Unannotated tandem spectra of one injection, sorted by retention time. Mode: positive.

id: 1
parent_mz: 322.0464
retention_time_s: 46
mz: [95.081, 99.048, 141.093, 152.997, 153.987, 165.076, 177.123, 191.852, 224.936, 228.137, 230.007, 233.217, 253.031, 260.011, 278.048, 290.008, 298.191, 307.266, 308.034, 315.069, 320.267, 322.046]
RelativeIntensity: [19, 22, 18, 31, 18, 23, 35, 25, 20, 18, 21, 18, 31, 35, 20, 28, 28, 17, 75, 23, 18, 100]

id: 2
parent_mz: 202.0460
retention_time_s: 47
mz: [110.022, 143.992, 150.999, 157.098, 161.104, 185.133, 196.987, 202.047]
RelativeIntensity: [11, 13, 18, 25, 14, 15, 17, 100]

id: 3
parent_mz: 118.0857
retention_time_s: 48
mz: [99.988, 118.087]
RelativeIntensity: [13, 100]

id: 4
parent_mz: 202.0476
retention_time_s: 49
mz: [95.085, 98.976, 124.090, 144.003, 148.023, 155.972, 167.078, 173.133, 173.958, 174.987, 177.944, 179.955, 182.968, 183.116, 185.123, 185.968, 186.133, 202.047]
RelativeIntensity: [11, 7, 7, 8, 7, 8, 10, 8, 5, 4, 6, 5, 11, 7, 3, 5, 15, 100]

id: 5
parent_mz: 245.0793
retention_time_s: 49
mz: [95.087, 141.025, 158.958, 162.095, 164.150, 181.097, 182.088, 183.024, 202.963, 203.034, 204.036, 217.077, 221.042, 227.222, 228.248, 234.117, 245.082]
RelativeIntensity: [10, 4, 6, 5, 4, 6, 5, 4, 6, 100, 7, 5, 5, 3, 7, 7, 6]

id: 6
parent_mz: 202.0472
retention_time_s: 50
mz: [133.975, 135.118, 146.963, 158.086, 160.909, 163.148, 167.109, 173.036, 177.988, 178.114, 180.981, 185.020, 187.091, 194.979, 196.973, 197.002, 202.048]
RelativeIntensity: [4, 4, 4, 4, 4, 5, 3, 5, 4, 6, 5, 5, 2, 4, 4, 4, 100]

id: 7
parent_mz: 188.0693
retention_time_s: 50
mz: [99.045, 118.068, 121.101, 121.970, 127.050, 144.084, 146.054, 147.051, 161.000, 168.996, 169.023, 170.061, 170.107, 171.095, 172.953, 188.067]
RelativeIntensity: [24, 18, 9, 11, 10, 21, 14, 7, 7, 9, 10, 18, 10, 16, 19, 100]

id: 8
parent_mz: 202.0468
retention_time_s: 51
mz: [87.029, 143.050, 159.086, 162.009, 167.104, 174.035, 174.115, 202.047]
RelativeIntensity: [7, 6, 5, 8, 6, 7, 3, 100]

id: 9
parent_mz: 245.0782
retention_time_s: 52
mz: [135.077, 143.118, 156.041, 157.010, 162.001, 183.028, 203.032, 204.036, 213.016, 216.014, 224.768, 235.109, 245.081]
RelativeIntensity: [2, 6, 10, 11, 10, 9, 100, 17, 14, 11, 4, 13, 11]

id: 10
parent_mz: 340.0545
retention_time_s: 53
mz: [197.044, 219.177, 261.146, 276.884, 281.083, 282.276, 283.255, 289.082, 299.163, 312.078, 317.011, 323.254, 340.052]
RelativeIntensity: [12, 23, 17, 13, 11, 16, 14, 16, 10, 15, 20, 8, 100]

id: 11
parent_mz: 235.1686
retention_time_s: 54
mz: [87.039, 95.083, 98.034, 179.104, 189.009, 206.904, 207.117, 212.962, 224.035, 226.992, 235.165]
RelativeIntensity: [7, 8, 8, 14, 5, 7, 8, 5, 4, 8, 100]

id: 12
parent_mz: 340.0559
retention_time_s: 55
mz: [95.085, 102.054, 188.072, 206.031, 212.005, 225.021, 238.046, 277.138, 282.189, 282.262, 331.204, 340.058]
RelativeIntensity: [5, 16, 15, 10, 9, 16, 9, 13, 10, 11, 9, 100]

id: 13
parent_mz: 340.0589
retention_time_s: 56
mz: [107.086, 197.043, 202.884, 226.042, 245.016, 263.121, 281.274, 300.947, 321.108, 326.017, 331.204, 338.071, 340.058]
RelativeIntensity: [9, 7, 7, 5, 5, 11, 4, 6, 9, 14, 7, 5, 100]

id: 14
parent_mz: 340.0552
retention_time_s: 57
mz: [184.002, 198.051, 225.035, 226.108, 230.986, 238.050, 263.119, 299.182, 313.194, 325.300, 340.051]
RelativeIntensity: [9, 8, 7, 3, 8, 4, 9, 10, 3, 9, 100]

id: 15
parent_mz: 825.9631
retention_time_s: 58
mz: [188.073, 245.901, 250.059, 263.882, 263.908, 302.946, 315.893, 322.991, 354.938, 427.960, 449.901, 563.925, 579.163, 581.914, 582.963, 597.747, 608.835, 622.012, 622.053, 693.944, 695.940, 825.963]
RelativeIntensity: [10, 9, 9, 8, 7, 7, 6, 8, 7, 6, 6, 8, 8, 6, 12, 11, 6, 17, 8, 10, 17, 100]

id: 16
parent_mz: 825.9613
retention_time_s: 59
mz: [205.094, 244.880, 245.892, 247.895, 270.930, 275.920, 284.009, 337.931, 357.897, 365.104, 447.917, 469.902, 538.922, 581.923, 581.962, 582.901, 583.926, 622.031, 693.949, 711.972, 806.942, 825.966]
RelativeIntensity: [9, 11, 9, 8, 10, 7, 7, 7, 11, 7, 8, 10, 7, 15, 8, 11, 8, 10, 18, 10, 8, 100]

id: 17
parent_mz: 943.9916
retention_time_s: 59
mz: [321.141, 339.969, 357.799, 435.056, 698.788, 712.021, 719.974, 743.883, 818.039, 943.989]
RelativeIntensity: [9, 14, 3, 8, 6, 5, 6, 15, 9, 100]

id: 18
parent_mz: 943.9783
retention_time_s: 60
mz: [453.925, 479.931, 644.041, 769.993, 907.275]
RelativeIntensity: [81, 100, 63, 67, 69]

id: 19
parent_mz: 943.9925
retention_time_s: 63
mz: [359.132, 552.163, 554.032, 601.000, 610.900, 678.915, 864.810, 943.986]
RelativeIntensity: [18, 8, 16, 12, 13, 19, 8, 100]

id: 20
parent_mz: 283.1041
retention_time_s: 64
mz: [109.099, 167.140, 177.156, 199.137, 199.171, 221.098, 224.034, 224.973, 243.026, 254.008, 265.260, 267.229]
RelativeIntensity: [34, 90, 78, 93, 73, 85, 78, 100, 87, 16, 75, 63]

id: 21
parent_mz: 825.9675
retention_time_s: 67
mz: [188.065, 205.091, 245.889, 263.897, 283.103, 331.951, 333.947, 335.905, 337.886, 381.086, 470.911, 472.913, 475.998, 482.925, 503.797, 561.944, 565.980, 622.044, 692.884, 693.952, 767.464, 825.965]
RelativeIntensity: [5, 4, 4, 6, 5, 5, 5, 5, 7, 5, 11, 5, 6, 5, 6, 5, 5, 11, 7, 6, 7, 100]

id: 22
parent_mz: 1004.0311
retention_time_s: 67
mz: [367.130, 479.995, 482.926, 535.884, 644.974, 663.274, 769.980, 791.082, 915.167, 922.021, 943.643, 943.890, 943.985, 944.980, 945.930, 947.046, 983.416]
RelativeIntensity: [8, 8, 7, 8, 13, 12, 5, 9, 12, 20, 18, 10, 100, 30, 6, 10, 11]

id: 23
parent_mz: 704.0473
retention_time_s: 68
mz: [83.020, 299.076, 381.018, 416.830, 434.987, 467.074, 538.791, 548.027, 644.008, 644.950, 645.020, 646.028]
RelativeIntensity: [7, 12, 6, 10, 12, 11, 12, 4, 100, 10, 18, 8]

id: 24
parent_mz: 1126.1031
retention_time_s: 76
mz: [160.076, 188.067, 189.071, 205.095, 206.101, 209.114, 264.126, 283.109, 433.918, 523.961, 525.978, 545.944, 591.057, 607.024, 607.974, 645.114, 755.586, 789.972, 857.362, 867.018, 922.005, 923.017]
RelativeIntensity: [6, 37, 10, 100, 29, 5, 7, 7, 8, 8, 3, 6, 5, 7, 3, 3, 3, 4, 3, 5, 61, 5]

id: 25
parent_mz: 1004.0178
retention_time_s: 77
mz: [205.091, 468.010, 475.857, 507.900, 521.043, 646.943, 655.242, 715.766, 724.142, 745.993, 746.987, 812.302, 921.985, 927.917, 943.860, 943.985, 944.984, 961.124, 985.938]
RelativeIntensity: [10, 9, 7, 11, 5, 13, 15, 14, 7, 6, 5, 8, 9, 7, 14, 100, 32, 5, 9]

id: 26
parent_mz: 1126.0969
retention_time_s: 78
mz: [159.068, 188.073, 189.071, 205.052, 205.096, 206.099, 209.080, 262.096, 318.951, 453.939, 478.912, 537.614, 644.019, 677.972, 776.752, 807.988, 921.841, 921.886, 922.022, 922.987, 923.033, 924.033]
RelativeIntensity: [5, 31, 7, 3, 100, 8, 3, 4, 2, 4, 3, 3, 3, 4, 4, 3, 3, 5, 22, 5, 4, 3]

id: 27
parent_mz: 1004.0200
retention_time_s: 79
mz: [419.881, 454.933, 622.034, 644.001, 645.005, 662.936, 813.998, 903.587, 923.147, 942.946, 943.864, 943.987, 944.834, 944.950, 945.014, 945.536, 961.630]
RelativeIntensity: [3, 11, 11, 12, 7, 10, 5, 12, 8, 4, 10, 100, 8, 9, 20, 10, 3]

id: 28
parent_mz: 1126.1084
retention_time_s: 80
mz: [132.080, 159.097, 160.078, 188.066, 189.077, 205.054, 205.098, 205.255, 206.101, 207.102, 227.926, 514.214, 545.104, 545.967, 565.944, 565.985, 729.997, 790.002, 922.008, 923.017, 924.050, 1005.708]
RelativeIntensity: [15, 6, 14, 85, 7, 8, 100, 8, 47, 7, 6, 11, 7, 10, 10, 7, 7, 7, 55, 17, 6, 8]

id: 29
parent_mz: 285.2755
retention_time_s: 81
mz: [85.095, 97.103, 199.174, 202.053, 212.115, 227.194, 228.202, 247.244, 262.049]
RelativeIntensity: [19, 100, 81, 87, 56, 63, 50, 57, 60]

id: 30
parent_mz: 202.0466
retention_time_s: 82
mz: [87.031, 138.989, 167.034, 173.125, 178.113, 178.189, 184.105, 202.047]
RelativeIntensity: [7, 6, 4, 4, 6, 2, 5, 100]

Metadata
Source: Staphylococcus aureus
Acquired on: maXis
Preparation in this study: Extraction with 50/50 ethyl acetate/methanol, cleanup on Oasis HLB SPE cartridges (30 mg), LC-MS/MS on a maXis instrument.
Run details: material: bacterial isolate extract; extract: ethyl acetate/methanol 50/50, SPE Oasis HLB; clinical group: atopic dermatitis
Dataset: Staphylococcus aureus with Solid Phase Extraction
